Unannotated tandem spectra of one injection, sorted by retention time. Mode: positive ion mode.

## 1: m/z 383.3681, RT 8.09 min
strong (>30%): 383.3713
medium (5-30%): 247.2469 215.1720 285.2555 147.1191 202.1610 135.1175 149.1290 181.0865 243.2111 201.1568 123.1187 209.1928 299.2744

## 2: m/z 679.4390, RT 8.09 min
strong (>30%): 679.4445
medium (5-30%): 677.4356 677.4911 423.2025 491.3379
weak (<5%): 676.4465 505.3426 503.3710 661.4454 397.2327 289.2169 355.0960 193.0820 191.1024

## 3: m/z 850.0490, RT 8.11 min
strong (>30%): 808.0011
medium (5-30%): 809.0043 675.9844 655.9644 299.9253 547.3732 339.9425 846.5427 451.9538 676.9746 457.2796 847.5435 421.3437 253.1738

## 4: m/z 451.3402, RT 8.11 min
strong (>30%): 451.3409 449.3213
medium (5-30%): 83.0488 107.0901 448.3483 204.0983 279.1612 99.0463 193.0859 433.2551 347.1562 413.2596

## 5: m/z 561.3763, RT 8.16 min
strong (>30%): 559.5200 559.3917 263.1657 81.0293 167.0988 91.0494 307.1926
medium (5-30%): 444.3169 303.1662 305.1388 234.1311 302.1452 429.2985 499.3824

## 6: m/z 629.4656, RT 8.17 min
strong (>30%): 611.4468 373.2202 355.2098 227.1338 245.1316 313.2703 374.2173 171.1159 455.3753 441.3613
medium (5-30%): 177.0935 469.3536 158.0895 483.3521

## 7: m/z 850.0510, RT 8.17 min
strong (>30%): 808.0010
medium (5-30%): 850.0458 808.9957 675.9881 655.9706 809.9919 334.1638 846.5502 695.9968 817.5302 848.5416 847.5670 510.3383 241.1530

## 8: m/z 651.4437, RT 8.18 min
strong (>30%): 651.4464
medium (5-30%): 649.4487 633.4465 127.0807 251.1439 87.0424 340.2588 395.2102 341.3033 338.1762
weak (<5%): 230.1735 257.2470 374.2388 292.1164

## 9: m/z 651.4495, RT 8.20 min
strong (>30%): 651.4471 649.4471
medium (5-30%): 395.2051 163.0718 153.0946 249.1596 397.2237 139.1508 207.1068 335.2193 395.2297 225.1158 201.1692 469.3644

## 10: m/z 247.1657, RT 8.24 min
strong (>30%): 124.0884 247.1687
medium (5-30%): 125.0919

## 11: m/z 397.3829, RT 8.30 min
strong (>30%): 397.3878
medium (5-30%): 147.1186 135.1202 91.0547 221.2197 299.2719 139.1503 329.3169 261.2548 230.2031 323.2465 324.1509 344.2058 219.2174

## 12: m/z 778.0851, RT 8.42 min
strong (>30%): 693.9844 736.0443 778.0912 775.5490
medium (5-30%): 756.5521 694.9873 171.1041 267.1216 347.9982 562.0023 269.1691 337.1923 267.1503 679.3643

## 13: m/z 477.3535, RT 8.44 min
strong (>30%): 477.3549
medium (5-30%): 475.3187 183.1069 178.1698 163.1029 191.1868 460.2773 150.0903 176.1379 418.2359 221.1884 195.0922 318.6952 417.1961

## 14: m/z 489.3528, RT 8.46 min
strong (>30%): 233.1163 489.3474 235.1274 473.3111 361.1987
medium (5-30%): 474.3201 417.2517 189.0884 161.0983 151.0736 475.3198 487.3765 196.1407 137.0614

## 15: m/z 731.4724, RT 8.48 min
strong (>30%): 731.4698
medium (5-30%): 403.2435 729.5223 147.1117 227.1268 257.1397 167.0920 727.5110 729.4558 319.1852 485.4161 175.1259 375.2543 728.5010

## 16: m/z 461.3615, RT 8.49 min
strong (>30%): 461.3620
medium (5-30%): 205.1209 372.1081 165.1258 135.0824 459.3416 347.2520 403.3351 291.1967 125.0996 443.3686 340.9169 443.2667
weak (<5%): 191.2005

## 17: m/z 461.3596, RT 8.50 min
strong (>30%): 461.3600
medium (5-30%): 205.1234 459.3405 299.0597 117.0686 153.0923 167.1048 233.1757 195.0670 189.1649 151.0772 373.0985 109.0620 403.3645

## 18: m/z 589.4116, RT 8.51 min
strong (>30%): 589.4047 333.1674
medium (5-30%): 287.1606 299.1882 231.0591 224.1145 217.1126 215.1203 428.3736 307.1910 95.0490 151.0745 217.1588 235.1327

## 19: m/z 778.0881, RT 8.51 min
strong (>30%): 693.9892 775.5322 184.0760 159.1159 774.5549 736.0438 521.3384
medium (5-30%): 776.5267 449.9532 123.0807 355.9556 661.5030 775.4684 565.4481

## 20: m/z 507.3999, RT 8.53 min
strong (>30%): 507.4021 223.1310
medium (5-30%): 224.1369 505.3934 307.1861 159.0744 164.1535 417.3712 443.4072 505.3448 111.0410 399.2137 186.1253 296.3058

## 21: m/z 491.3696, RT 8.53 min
strong (>30%): 491.3630 235.1368
medium (5-30%): 191.1022 219.1465 121.1020 265.2666 117.0926 472.3677 209.1140 489.2211 225.1134 299.2040 291.2213 241.1030

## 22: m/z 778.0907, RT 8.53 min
strong (>30%): 693.9945 778.0894 233.1762 736.0202
medium (5-30%): 776.5343 267.1192 251.1600 184.0734 371.7356 775.5212 309.1303 175.1316 464.3172 309.1724

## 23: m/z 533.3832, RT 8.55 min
strong (>30%): 533.3821
medium (5-30%): 104.9986 531.3653 262.2531 275.1232 530.4034 251.1265 255.2296 143.0905 167.1815 292.2075 530.3680 459.2350
weak (<5%): 279.1710

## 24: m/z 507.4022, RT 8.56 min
strong (>30%): 507.4035 223.1310 249.1532 505.3796 215.1363 99.0492
medium (5-30%): 233.1539 465.2516 183.1325 317.2116 471.2896 491.2673 237.1081 504.3897

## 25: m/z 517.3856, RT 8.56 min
strong (>30%): 517.3895 235.1288
medium (5-30%): 261.1360 125.0983 515.3547 189.1259 119.0832 159.1121 261.1575 420.3207 167.1061 403.2847 235.0826 514.3956

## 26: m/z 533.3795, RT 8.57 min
strong (>30%): 533.3784
medium (5-30%): 279.1593 531.3631
weak (<5%): 277.1690 515.4026 205.0835 260.1347 191.1422 267.1242 531.4099 223.1300 280.2589 94.0740 341.1612

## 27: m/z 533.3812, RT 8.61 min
strong (>30%): 533.3806
medium (5-30%): 531.3640 85.1031 363.1706 345.3222 105.0031 161.1442
weak (<5%): 250.1168 277.1443 516.4010 249.1843 252.1319 469.3677 531.0771

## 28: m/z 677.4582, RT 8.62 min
strong (>30%): 677.4642
medium (5-30%): 675.4661 175.1307 421.2095 307.1894 422.3772 224.1061 425.2609 493.3957 447.2029 391.2448 88.0494 87.0431 108.0860

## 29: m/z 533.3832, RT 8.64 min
strong (>30%): 533.3774
medium (5-30%): 531.3621 531.2957 530.4004 166.1245 475.3160 193.1328 495.4016
weak (<5%): 496.4054 511.5347 210.1231 268.1488 374.2735 517.3655

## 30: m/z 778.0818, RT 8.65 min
strong (>30%): 693.9904 778.0934 736.0352 695.0113
medium (5-30%): 775.5197 233.1709 291.2098 319.1886 159.1088 167.1106 157.1190 117.0967 401.9670 561.9617

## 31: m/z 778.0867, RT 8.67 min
strong (>30%): 693.9891 775.5463 175.1336 778.0777 736.0358 117.0896 225.9354
medium (5-30%): 233.1764 776.5638 695.0084 561.9763 407.3088 159.1377 297.9305

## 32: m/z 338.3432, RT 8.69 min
strong (>30%): 338.3465
medium (5-30%): 95.0843 244.8809 177.1740 233.2167 254.2400 168.0973 183.0977 226.0551 336.1122 193.1196 321.3339 111.0836 195.1754

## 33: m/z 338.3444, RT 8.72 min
strong (>30%): 338.3443
medium (5-30%): 183.0952 209.1567 268.2679 321.3145 97.0980 152.1455 111.1148 281.2423
weak (<5%): 177.1643 137.1361 303.3100

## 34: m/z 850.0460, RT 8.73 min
strong (>30%): 808.0031 850.0485
medium (5-30%): 808.9953 675.9850 543.9773 563.9731 847.5853 847.5370 253.1385 410.9802 299.9292 695.9843
weak (<5%): 117.0891 316.9246

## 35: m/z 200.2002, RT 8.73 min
strong (>30%): 200.1987
medium (5-30%): 99.0445

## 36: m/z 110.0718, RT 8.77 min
strong (>30%): 110.0755
medium (5-30%): 109.0693

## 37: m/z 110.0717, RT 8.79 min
strong (>30%): 110.0704
medium (5-30%): 84.0468 100.9476

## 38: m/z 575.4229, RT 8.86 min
strong (>30%): 319.1897 575.4265 573.4092 317.1798
medium (5-30%): 320.1929 293.1737 97.0662 199.1557 183.1061 517.3991 110.1068 191.1113 273.1525 318.1869

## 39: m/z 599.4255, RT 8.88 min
strong (>30%): 599.4293 317.1757 175.1414
medium (5-30%): 319.1871 413.3781 173.1537 413.4037 187.1021 201.1585 101.0819 105.0700 81.0291 195.1275 359.0195

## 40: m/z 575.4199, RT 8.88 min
strong (>30%): 319.1893 575.4143 573.4172 180.1446 294.2025
medium (5-30%): 97.1039 242.1609 303.1615 405.3494 573.3678 267.2663 161.1417 291.1951 402.2930

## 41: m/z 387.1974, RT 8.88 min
strong (>30%): 387.1974 385.2535
medium (5-30%): 341.1909 211.1901 343.0758 329.1553 211.0587 269.2225
weak (<5%): 298.2390

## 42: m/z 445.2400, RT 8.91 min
strong (>30%): 445.2388
medium (5-30%): 443.3664 127.1469 199.1086 443.3336 443.1894 443.2980 387.3057 341.0109 442.3713 439.7517 257.0123
weak (<5%): 135.0779

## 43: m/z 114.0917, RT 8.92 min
strong (>30%): 114.0920

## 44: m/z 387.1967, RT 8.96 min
strong (>30%): 385.2709 339.3436 367.3515 341.1902 327.2432 345.2191 211.0567 255.1206 209.1306 129.0536 349.1942 385.3963
medium (5-30%): 297.0868 237.2247

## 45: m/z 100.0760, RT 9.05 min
strong (>30%): 100.0770
medium (5-30%): 99.0523

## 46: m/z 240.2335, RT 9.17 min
strong (>30%): 240.2351
medium (5-30%): 223.1313

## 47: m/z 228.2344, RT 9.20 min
strong (>30%): 228.2327
medium (5-30%): 99.0437 197.0315 211.1310 97.0989 169.0838

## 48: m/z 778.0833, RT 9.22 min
strong (>30%): 693.9906 778.0817
medium (5-30%): 736.0255 695.0029 175.1335 541.9631 233.1697 117.0904 429.9528 737.0626 203.1271 114.0887 256.9717 183.1090

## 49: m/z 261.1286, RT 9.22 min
strong (>30%): 261.1317
medium (5-30%): 101.0572 133.1034 203.9854 179.1023 259.1183 215.1740

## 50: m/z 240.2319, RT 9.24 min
strong (>30%): 240.2289
medium (5-30%): 127.0731 159.1171 200.1957

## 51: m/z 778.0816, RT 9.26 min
strong (>30%): 693.9907 736.0446 778.0845
medium (5-30%): 694.9902 449.9551 319.2155 561.9686 233.1767 695.9976 581.9828 115.0769 776.5709 737.0319 185.1297

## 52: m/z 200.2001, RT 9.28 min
strong (>30%): 200.2020
weak (<5%): 173.2690

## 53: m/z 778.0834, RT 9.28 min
strong (>30%): 693.9913 736.0397 778.0861 694.9932
medium (5-30%): 561.9724 175.1330 117.0927 429.9583 236.9588 109.1056 130.1621 108.0896 457.3572 737.0530

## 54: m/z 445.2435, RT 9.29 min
strong (>30%): 445.2397 443.3306
medium (5-30%): 443.2989 265.1815 123.1024 160.1232 215.1298 425.3752 251.1606
weak (<5%): 162.0737 357.7266 429.1064

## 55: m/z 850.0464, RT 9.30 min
strong (>30%): 807.9993 850.0463
medium (5-30%): 809.0049 175.1317 117.0936 563.9692 233.1699 115.0771 675.9707 87.0453 299.9299
weak (<5%): 543.9606 465.3357 291.2178

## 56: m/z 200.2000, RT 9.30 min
strong (>30%): 200.1994
medium (5-30%): 200.1631 200.1093 199.1305

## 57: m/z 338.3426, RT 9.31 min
strong (>30%): 93.0696 321.2017 303.2723 321.2253 167.9321 283.1663 97.1182

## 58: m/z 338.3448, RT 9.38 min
strong (>30%): 321.3115 135.0840 84.0828 225.0467 213.2094 255.2579
medium (5-30%): 303.3113

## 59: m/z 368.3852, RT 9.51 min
strong (>30%): 368.3889
medium (5-30%): 309.1963 355.0770 295.1660 255.2018 366.1468 225.0983 183.0990 255.2241 307.1929 193.1408 366.3768 352.2945 309.1244

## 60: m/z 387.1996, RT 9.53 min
strong (>30%): 387.1962 385.2637
medium (5-30%): 298.0390 95.0849 385.1869 342.1934 370.2176 167.1054

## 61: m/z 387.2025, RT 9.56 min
strong (>30%): 385.2478 385.2895 310.1663 325.0919 341.2039 233.1459 266.0547 252.9996
medium (5-30%): 96.0749 223.0641 385.0437 291.1664 340.3446

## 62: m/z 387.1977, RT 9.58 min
strong (>30%): 387.1963
medium (5-30%): 352.0930 385.2699 341.2092 165.1554 151.1104

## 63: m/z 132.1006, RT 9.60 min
strong (>30%): 121.9658
medium (5-30%): 132.1030

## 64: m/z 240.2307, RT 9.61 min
strong (>30%): 163.1076 170.0832 151.0839 200.2031
medium (5-30%): 223.0996

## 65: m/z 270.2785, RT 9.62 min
strong (>30%): 95.0848 189.9880

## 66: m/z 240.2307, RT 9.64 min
strong (>30%): 240.2325
medium (5-30%): 239.1484

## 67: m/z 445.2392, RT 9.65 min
strong (>30%): 445.2391 325.1849
medium (5-30%): 443.3286 254.1501 93.0714 182.0913 104.0736 229.1528 429.0663 398.9903 431.3282 443.2900
weak (<5%): 399.2523

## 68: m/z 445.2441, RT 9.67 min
strong (>30%): 445.2413
medium (5-30%): 443.3270 399.2358 427.2498 155.1108 355.2037 287.1172 286.0039 161.0797 367.2535 443.3537 359.0151 443.2509 342.9950

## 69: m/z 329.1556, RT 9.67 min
strong (>30%): 329.1526
medium (5-30%): 327.2431 183.0951 252.1298 292.1898 121.1057 283.1557 237.1128 327.1668

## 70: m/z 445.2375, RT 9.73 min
strong (>30%): 185.1355 443.2736 109.0694 87.0445 181.1581 209.1120 191.1043 256.1582 299.1569 170.0944 443.3181 428.3108 341.1918
medium (5-30%): 359.0375

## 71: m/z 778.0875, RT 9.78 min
strong (>30%): 693.9952 778.0847 736.0378 561.9758
medium (5-30%): 737.0453 694.9822 225.9300 248.9184 738.0408 469.9695 409.9372 262.2036 367.9963 203.1253

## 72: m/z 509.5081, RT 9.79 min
strong (>30%): 509.5063 254.2460 255.2525 453.7812 98.0968
medium (5-30%): 282.2723 284.2882 113.0670 209.0493 281.2941 195.1398 384.9081 507.2716 365.1420

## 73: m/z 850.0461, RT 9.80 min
strong (>30%): 808.0002 850.0469
medium (5-30%): 809.0037 675.9839 451.9481 543.9584 655.9731 245.9352 276.9759

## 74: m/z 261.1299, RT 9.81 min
strong (>30%): 261.1261
medium (5-30%): 243.0461 259.0915

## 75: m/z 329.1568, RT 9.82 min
strong (>30%): 329.1560
medium (5-30%): 327.2844 217.8821 99.0420 207.1217 234.8985 113.0622 186.0751 310.3000
weak (<5%): 225.2010

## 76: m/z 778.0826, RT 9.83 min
strong (>30%): 693.9909 736.0440
medium (5-30%): 778.0903 117.0906 694.9932 696.0054 337.9481 449.9619 175.1326 561.9583 449.9335 256.9741 579.9870 737.0386

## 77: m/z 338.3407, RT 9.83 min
strong (>30%): 338.3379 107.0860
medium (5-30%): 319.1818 86.0597 111.0798 282.2850 336.3883 184.1642 227.1519 205.1991 147.9323 248.2696

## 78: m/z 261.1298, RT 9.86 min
strong (>30%): 261.1320
medium (5-30%): 242.8894 158.0992

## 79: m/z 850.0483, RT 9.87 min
strong (>30%): 808.0022 850.0543
medium (5-30%): 809.0011 810.0195 675.9884 543.9492 391.9350
weak (<5%): 228.9063 359.9484

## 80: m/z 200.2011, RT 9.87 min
strong (>30%): 200.1983
medium (5-30%): 157.0786 102.0934
weak (<5%): 123.0745

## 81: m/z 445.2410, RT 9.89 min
strong (>30%): 445.2443 443.3367
medium (5-30%): 443.2827 409.1510 401.1536 385.1422 368.3805 129.0436 187.1479 169.0815 429.1049 442.3643 312.1400 404.9691

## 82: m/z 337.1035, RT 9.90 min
strong (>30%): 337.1059
medium (5-30%): 107.9674 278.1057 82.9459 161.0598 266.2447 299.1292 335.2106 294.9477 303.2991 184.1655

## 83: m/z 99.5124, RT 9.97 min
strong (>30%): 97.0086
medium (5-30%): 90.0011 88.9982

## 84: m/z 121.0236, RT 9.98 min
strong (>30%): 116.9508 114.9808 109.9377 109.0128 113.9649 111.9683 103.9548 102.9357

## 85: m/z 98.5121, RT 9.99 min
strong (>30%): 87.0049 97.0076
medium (5-30%): 90.9446 79.0156

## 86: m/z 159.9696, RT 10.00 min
strong (>30%): 159.9673
medium (5-30%): 131.9742 141.9573 97.9677 131.9501 149.9713 114.9777 115.9737

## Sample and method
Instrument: maXis
Run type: blank
Title: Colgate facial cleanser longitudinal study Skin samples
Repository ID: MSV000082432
